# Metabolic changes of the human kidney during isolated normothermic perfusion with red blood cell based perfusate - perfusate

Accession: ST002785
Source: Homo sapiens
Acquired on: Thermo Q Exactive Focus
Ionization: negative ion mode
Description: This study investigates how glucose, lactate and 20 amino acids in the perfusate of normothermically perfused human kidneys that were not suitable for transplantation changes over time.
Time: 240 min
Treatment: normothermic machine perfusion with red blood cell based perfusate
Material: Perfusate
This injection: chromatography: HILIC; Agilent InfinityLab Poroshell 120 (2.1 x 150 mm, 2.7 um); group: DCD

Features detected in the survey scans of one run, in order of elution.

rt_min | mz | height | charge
10.38 | 105.019 | 1.9e5 | -
10.38 | 122.033 | 6.0e4 | -
10.38 | 100.934 | 3.2e4 | -
10.39 | 135.030 | 2.3e5 | -
10.39 | 157.050 | 1.7e5 | -
10.39 | 132.923 | 9.4e4 | -
10.39 | 177.077 | 4.1e4 | -
10.39 | 126.019 | 2.9e4 | -
10.40 | 158.046 | 1.9e5 | -
10.40 | 304.078 | 8.6e4 | -
10.40 | 130.022 | 4.5e4 | -
10.40 | 222.968 | 3.0e4 | -
10.40 | 167.023 | 2.9e4 | -
10.40 | 125.900 | 2.7e4 | -
10.40 | 160.061 | 8.5e4 | -
10.40 | 116.921 | 5.2e4 | -
10.41 | 375.126 | 2.0e5 | 1
10.41 | 184.028 | 1.7e5 | -
10.41 | 201.113 | 5.5e4 | -
10.41 | 364.019 | 5.5e4 | -
10.41 | 308.060 | 5.3e4 | -
10.41 | 264.002 | 4.2e4 | -
10.41 | 199.070 | 4.0e4 | -
10.41 | 186.017 | 3.3e4 | -
10.41 | 187.965 | 1.3e5 | -
10.41 | 144.030 | 6.4e4 | -
10.41 | 157.971 | 4.3e4 | -
10.41 | 181.014 | 3.3e4 | -
10.41 | 72.993 | 2.8e4 | -
10.42 | 186.077 | 1.3e5 | -
10.42 | 298.114 | 9.7e4 | -
10.42 | 172.061 | 3.8e4 | -
10.42 | 185.082 | 2.8e4 | -
10.43 | 175.013 | 3.5e4 | -
10.43 | 248.989 | 3.2e4 | -
10.44 | 149.045 | 4.6e4 | -
10.44 | 89.037 | 4.2e4 | -
10.44 | 119.001 | 4.1e4 | -
10.44 | 176.009 | 3.0e4 | -
10.45 | 128.033 | 4.1e4 | -
